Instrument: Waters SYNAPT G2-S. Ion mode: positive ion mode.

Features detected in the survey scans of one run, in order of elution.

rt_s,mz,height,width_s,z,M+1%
405,447.766,2.4e3,6,-,-
405,458.229,2.1e3,5,1,21
405,428.261,1.7e3,6,-,-
405,455.756,7.1e2,7,-,-
405,177.112,5.2e2,7,-,-
405,309.937,4.7e2,71,-,-
406,439.252,1.7e3,5,-,-
406,671.382,1.6e3,5,-,-
406,447.237,1.2e3,6,-,-
406,102.013,1.0e3,58,-,-
406,666.425,9.3e2,5,-,-
406,223.169,8.2e2,5,-,-
406,243.031,5.1e2,5,-,-
406,154.990,5.1e2,59,-,-
406,309.167,4.0e2,8,-,-
406,133.086,3.8e2,19,-,-
406,219.174,3.1e2,80,-,-
406,713.678,2.9e2,5,-,-
406,140.962,2.8e2,93,-,-
408,480.243,2.6e3,5,2,35
408,257.137,1.3e3,5,-,-
408,115.964,8.1e2,32,-,-
408,788.746,6.4e2,5,-,-
408,788.525,6.2e2,5,-,-
408,158.961,5.8e2,49,-,-
408,144.982,5.0e2,31,-,-
408,895.478,4.2e2,5,-,-
408,792.976,3.5e2,5,-,-
408,512.197,2.7e2,21,-,-
409,450.273,2.2e3,5,-,-
409,461.264,1.7e3,5,-,-
409,795.642,1.0e3,5,-,-
409,716.480,1.0e3,5,-,-
409,116.972,8.8e2,68,-,-
409,795.533,8.7e2,5,3,96
409,710.074,8.3e2,5,-,-
409,521.801,7.6e2,5,-,-
409,788.636,7.2e2,5,-,-
409,655.350,4.9e2,6,-,-
410,130.966,2.4e3,76,-,-
410,472.287,2.2e3,4,-,-
410,716.279,1.3e3,5,-,-
410,502.758,1.2e3,6,-,-
410,158.003,8.6e2,68,-,-
410,112.956,8.1e2,37,-,-
411,794.083,2.4e3,4,-,-
411,714.875,2.1e3,4,-,-
411,794.192,2.1e3,4,-,-
411,714.976,1.7e3,3,-,-
435,891.825,2.8e3,11,-,-
435,982.592,2.6e3,27,-,-
436,1097.607,2.7e3,12,-,-
436,1097.649,2.2e3,10,-,-
437,1166.953,2.7e3,12,-,-
437,1050.589,2.7e3,12,-,-
437,984.566,2.6e3,8,-,-
437,985.912,2.5e3,33,-,-
437,933.415,2.5e3,11,-,-
437,933.314,2.3e3,7,-,-
438,1181.522,2.6e3,21,-,-
438,983.336,2.4e3,21,-,-
438,995.130,2.4e3,11,-,-
438,982.174,2.3e3,17,-,-
438,1036.067,2.2e3,9,-,-
439,1169.168,2.6e3,11,-,-
439,934.701,2.6e3,10,-,-
439,1099.082,2.5e3,38,-,-
439,1099.032,2.4e3,8,-,-
439,891.346,2.0e3,8,-,-
440,1097.731,2.5e3,6,-,-
440,936.514,2.4e3,33,-,-
440,1167.593,2.2e3,13,-,-
441,1169.824,2.7e3,22,2,91
441,984.104,2.6e3,6,-,-
443,935.403,2.4e3,8,-,-
443,985.895,2.0e3,10,-,-
444,985.150,2.7e3,10,-,-
444,1169.297,2.7e3,10,-,-
444,1112.560,2.5e3,11,-,-
444,1168.714,2.4e3,10,-,-
444,1169.612,2.2e3,21,-,-
444,1167.074,2.0e3,20,-,-
444,981.546,1.9e3,12,-,-
445,1168.734,1.9e3,10,-,-
445,1170.762,1.8e3,11,-,-
446,985.439,2.8e3,24,-,-
446,982.224,2.7e3,24,-,-
446,985.605,2.4e3,13,-,-
446,982.293,2.3e3,18,-,-
446,984.209,2.3e3,8,-,-
446,1168.836,2.2e3,30,-,-
446,1037.391,1.9e3,12,-,-
446,995.492,1.8e3,12,-,-
446,1102.016,1.8e3,19,-,-
447,1169.584,2.8e3,13,1,84
447,983.067,2.5e3,12,-,-
447,985.390,2.3e3,7,-,-
447,1039.088,2.2e3,8,-,-
447,1040.795,2.2e3,8,-,-
447,1180.649,2.0e3,33,-,-
447,1167.331,2.0e3,26,2,112
448,1039.892,2.8e3,13,-,-
448,1100.199,2.8e3,25,-,-
448,995.548,2.5e3,17,-,-
448,995.390,2.2e3,27,-,-
448,995.291,2.2e3,13,-,-
448,984.048,2.0e3,11,-,-
448,983.434,1.9e3,5,-,-
448,1111.200,1.7e3,45,-,-
448,1165.202,1.5e3,12,-,-
449,1039.848,2.7e3,30,-,-
449,1038.904,2.6e3,31,-,-
449,983.713,2.5e3,12,-,-
449,1039.046,2.0e3,10,-,-
449,1167.648,1.7e3,13,-,-
449,995.185,1.6e3,7,-,-
449,1168.482,1.6e3,10,2,124
450,1169.093,2.5e3,9,-,-
450,983.180,2.4e3,18,-,-
450,1168.032,1.7e3,18,-,-
452,935.369,2.5e3,17,-,-
452,1037.850,2.5e3,13,-,-
452,1050.803,2.4e3,24,-,-
452,1098.776,2.2e3,22,-,-
452,983.599,2.2e3,18,-,-
452,1101.076,2.1e3,12,-,-
452,1040.304,2.1e3,28,-,-
452,983.013,2.1e3,16,-,-
452,1098.490,1.6e3,10,-,-
453,1168.215,2.6e3,14,-,-
453,1167.688,2.0e3,11,2,100
453,934.919,2.0e3,18,-,-
453,982.473,1.8e3,11,-,-
453,1165.262,1.8e3,9,-,-
453,1096.660,1.8e3,9,-,-
453,1112.449,1.8e3,13,-,-
453,1040.738,1.8e3,20,-,-
453,1112.553,1.7e3,41,-,-
454,1101.958,2.4e3,14,-,-
454,1167.764,2.4e3,38,-,-
454,1100.110,2.1e3,13,-,-
454,1168.500,2.1e3,16,-,-
454,1170.005,1.8e3,12,-,-
454,1166.089,1.6e3,8,-,-
454,1049.465,1.6e3,10,-,-
454,1167.924,1.6e3,5,-,-
454,1098.794,1.5e3,15,-,-
454,1037.626,1.5e3,23,-,-
455,1040.465,2.4e3,11,2,63
455,1038.998,1.8e3,18,-,-
455,1098.193,1.6e3,8,-,-
455,891.298,1.5e3,13,-,-
456,985.033,2.1e3,18,2,108
456,1040.518,2.0e3,31,-,-
456,890.302,1.2e3,10,-,-
457,1039.686,2.7e3,25,-,-
457,984.444,2.5e3,22,-,-
457,1039.168,2.1e3,7,-,-
457,1166.265,1.5e3,14,-,-
458,983.843,2.8e3,14,-,-
458,1167.957,2.6e3,15,1,86
458,1100.848,2.5e3,7,-,-
458,983.915,2.4e3,26,-,-
458,985.486,2.1e3,19,-,-
458,1169.424,2.0e3,14,-,-
458,1100.078,1.9e3,12,-,-
458,1168.720,1.8e3,35,-,-
458,1168.241,1.7e3,30,-,-
458,1168.526,1.6e3,28,-,-
458,1100.053,1.6e3,7,-,-
458,1180.838,1.6e3,32,-,-
458,1037.694,1.4e3,8,-,-
459,1169.143,2.8e3,15,-,-
459,1169.299,2.7e3,8,-,-
459,982.176,2.2e3,12,-,-
459,1168.329,2.1e3,35,-,-
459,983.117,1.8e3,11,-,-
459,1036.952,1.7e3,25,-,-
459,983.492,1.7e3,13,-,-
459,983.436,1.6e3,17,-,-
459,1111.141,1.5e3,20,-,-
459,1167.146,1.4e3,13,-,-
460,1098.610,1.8e3,10,-,-
460,1038.078,1.6e3,19,2,153
460,934.366,1.2e3,8,-,-
461,1038.796,2.3e3,22,-,-
461,1168.186,2.2e3,7,-,-
461,985.683,1.9e3,9,-,-
461,1167.455,1.9e3,13,1,112
461,1170.247,1.9e3,8,-,-
461,1098.481,1.7e3,35,-,-
461,983.057,1.7e3,8,3,110
461,1097.786,1.5e3,20,-,-
461,1111.320,1.5e3,31,-,-
461,1040.118,1.4e3,9,-,-
462,1050.572,2.1e3,35,-,-
462,1170.394,2.0e3,23,-,-
462,984.335,1.9e3,27,-,-
462,1099.193,1.7e3,4,-,-
462,1101.343,1.6e3,11,-,-
462,1099.978,1.6e3,12,-,-
462,983.544,1.5e3,14,3,105
462,1170.085,1.5e3,26,-,-
462,935.014,1.4e3,33,-,-
463,1099.880,2.2e3,25,-,-
463,935.118,1.8e3,21,-,-
463,1040.794,1.7e3,8,-,-
463,208.944,1.6e3,67,-,-
463,1170.768,1.6e3,16,-,-
463,1166.332,1.6e3,19,-,-
463,1170.314,1.3e3,10,-,-
464,1050.637,2.2e3,30,-,-
464,1170.143,2.2e3,20,-,-
464,1038.965,1.9e3,23,-,-
464,1112.265,1.7e3,31,-,-
464,934.761,1.6e3,13,-,-
464,140.068,1.5e3,71,-,-
464,1100.229,1.5e3,12,-,-
464,1049.525,1.3e3,7,-,-
465,1169.396,2.2e3,18,-,-
465,982.118,1.9e3,9,-,-
465,1099.801,1.6e3,18,-,-
465,1167.968,1.6e3,10,2,133
465,995.180,1.6e3,12,-,-
465,934.961,1.6e3,18,-,-
465,984.230,1.5e3,13,-,-
465,984.039,1.5e3,6,2,116
465,1167.660,1.4e3,7,-,-
466,1098.550,1.6e3,8,-,-
466,1038.494,1.5e3,9,-,-
466,986.170,1.5e3,9,-,-
466,981.485,1.4e3,10,-,-
466,1168.996,1.3e3,9,-,-
466,936.572,1.2e3,9,-,-
466,891.158,1.2e3,7,-,-
468,1039.535,2.5e3,10,-,-
468,1181.839,2.4e3,35,-,-
468,1037.851,1.8e3,15,-,-
468,1099.716,1.7e3,20,-,-
468,1099.644,1.5e3,9,-,-
468,1039.858,1.3e3,11,-,-
468,1098.075,1.3e3,7,-,-
468,102.013,1.1e3,44,-,-
469,1100.258,2.0e3,19,-,-
469,1101.065,1.8e3,7,2,103
469,985.330,1.7e3,14,-,-
469,1170.405,1.6e3,9,-,-
469,984.393,1.4e3,10,-,-
469,983.214,1.0e3,8,-,-
470,985.493,1.7e3,26,-,-
470,163.075,1.5e3,7,-,-
470,983.488,1.3e3,11,-,-
470,1050.860,1.3e3,18,-,-
470,1166.464,1.3e3,16,-,-
470,1038.831,1.2e3,14,-,-
471,984.128,1.7e3,28,-,-
471,1169.524,1.6e3,22,-,-
471,1181.756,1.5e3,9,-,-
471,1100.018,1.5e3,13,1,91
471,1180.525,1.5e3,18,-,-
471,1167.399,1.4e3,6,-,-
471,983.166,1.3e3,9,-,-
471,1169.765,1.3e3,14,-,-
471,1098.943,1.2e3,20,-,-
471,1040.169,1.2e3,9,3,105
471,1098.247,1.2e3,14,-,-
472,1039.297,2.2e3,22,-,-
472,1101.375,1.9e3,21,-,-
472,1038.518,1.7e3,14,-,-
472,1100.193,1.7e3,27,-,-
472,935.866,1.5e3,12,-,-
472,1049.467,1.4e3,10,-,-
472,1099.203,1.2e3,14,-,-
472,1169.650,1.1e3,22,2,119
473,1039.827,1.8e3,18,-,-
473,1101.546,1.6e3,18,-,-
473,985.271,1.6e3,18,-,-
473,1168.823,1.5e3,10,2,139
473,1112.084,1.3e3,28,-,-
473,1112.612,1.2e3,38,-,-
474,1039.217,2.2e3,17,-,-
474,1036.801,1.4e3,7,-,-
474,935.215,1.3e3,9,-,-
474,1101.780,1.3e3,6,-,-
474,1100.630,1.3e3,8,-,-
474,1112.027,1.1e3,14,-,-
474,1167.636,1.0e3,18,-,-
474,935.316,9.8e2,7,-,-
475,1099.477,1.6e3,30,-,-
475,1098.018,1.5e3,17,-,-
475,1101.434,1.5e3,18,-,-
475,985.743,1.4e3,8,-,-
475,1050.801,1.4e3,21,-,-
475,983.331,1.4e3,16,-,-
475,1168.890,1.3e3,44,-,-
475,1049.410,1.3e3,10,-,-
475,1038.744,1.3e3,30,-,-
476,935.569,1.5e3,11,-,-
476,1039.805,1.3e3,8,-,-
476,1181.524,1.2e3,15,-,-
476,1182.087,1.2e3,16,-,-
476,983.070,1.2e3,10,-,-
476,1039.324,1.1e3,7,-,-
478,984.657,1.4e3,10,-,-
478,982.330,1.3e3,7,-,-
478,984.493,1.2e3,24,-,-
478,985.383,1.2e3,6,-,-
478,1037.020,1.1e3,6,-,-
479,1168.843,1.4e3,14,-,-
479,983.119,1.3e3,5,-,-
479,995.434,1.3e3,10,-,-
479,1100.888,1.2e3,7,-,-
479,1098.604,1.0e3,15,-,-
479,983.494,1.0e3,15,-,-
479,1039.104,9.4e2,8,-,-
480,1181.848,1.8e3,14,-,-
480,1101.841,1.7e3,26,-,-
480,995.276,1.4e3,8,-,-
480,1039.967,1.4e3,14,-,-
481,1165.206,1.1e3,15,-,-
481,995.179,1.0e3,8,-,-
481,985.913,9.9e2,9,-,-
482,1112.206,1.4e3,5,-,-
482,985.654,1.2e3,13,-,-
482,1101.128,9.5e2,9,-,-
483,1169.273,1.9e3,25,1,65
483,995.340,1.5e3,15,-,-
483,1038.027,1.2e3,8,-,-
483,1100.898,1.1e3,21,-,-
483,158.003,1.0e3,35,-,-
484,984.967,1.8e3,9,-,-
484,1181.656,1.5e3,24,-,-
484,1169.836,1.2e3,8,-,-
484,1169.408,1.1e3,21,-,-
484,1170.394,1.1e3,18,-,-
484,994.443,9.0e2,11,-,-
485,1168.700,1.8e3,13,-,-
485,1039.466,1.6e3,20,-,-
485,1038.632,1.2e3,8,-,-
485,1049.526,1.1e3,9,-,-
485,1049.579,1.0e3,20,-,-
485,1040.194,9.6e2,9,-,-
485,1101.310,8.4e2,10,-,-
487,1168.086,1.3e3,25,-,-
487,995.447,1.2e3,10,-,-
487,934.966,9.4e2,8,-,-
488,1100.783,1.3e3,22,-,-
488,1039.060,1.2e3,9,-,-
488,1169.020,1.2e3,24,-,-
488,1099.316,1.1e3,10,-,-
488,1180.723,1.0e3,7,2,97
489,1036.792,1.1e3,7,-,-
489,995.283,9.5e2,13,-,-
489,1166.521,8.3e2,12,-,-
490,288.289,2.6e3,5,-,-
490,983.979,1.7e3,5,-,-
490,985.079,1.5e3,12,-,-
490,984.917,1.4e3,10,-,-
490,984.226,1.4e3,24,-,-
490,1039.907,9.3e2,12,-,-
491,1170.143,1.1e3,12,-,-
491,1050.695,1.1e3,26,-,-
491,935.462,9.2e2,24,-,-
491,1111.266,8.9e2,9,-,-
491,1099.585,8.8e2,11,-,-
492,1038.518,1.4e3,26,-,-
492,1039.631,1.4e3,15,-,-
492,1168.152,1.2e3,22,-,-
492,984.812,1.1e3,10,-,-
492,982.283,8.8e2,11,-,-
493,1099.666,1.3e3,11,1,99
493,1168.902,1.1e3,12,-,-
493,1101.367,1.0e3,7,-,-
493,984.739,9.3e2,17,-,-
493,1181.571,8.7e2,6,-,-
493,1050.627,8.6e2,7,-,-
494,249.157,2.8e3,123,-,-
494,1040.413,9.8e2,7,-,-
494,1182.964,9.7e2,9,-,-
494,191.941,8.6e2,41,-,-
496,1182.035,1.4e3,8,-,-
496,1168.127,1.2e3,14,-,-
497,1112.206,1.2e3,18,-,-
497,1181.464,1.2e3,21,-,-
497,1100.017,9.6e2,27,-,-
497,1168.388,9.4e2,16,-,-
497,984.431,9.2e2,12,-,-
497,1098.779,8.3e2,9,-,-
498,984.848,1.2e3,11,1,54
498,1112.498,8.5e2,20,-,-
498,985.598,8.4e2,12,-,-
499,1169.643,8.1e2,9,-,-
499,1167.947,7.5e2,10,-,-
499,148.977,7.5e2,31,-,-
500,935.616,9.8e2,19,-,-
500,1170.451,7.8e2,14,-,-
501,268.263,1.5e3,5,-,-
501,1039.500,1.1e3,17,-,-
501,372.310,1.0e3,6,-,-
501,1112.264,9.4e2,12,-,-
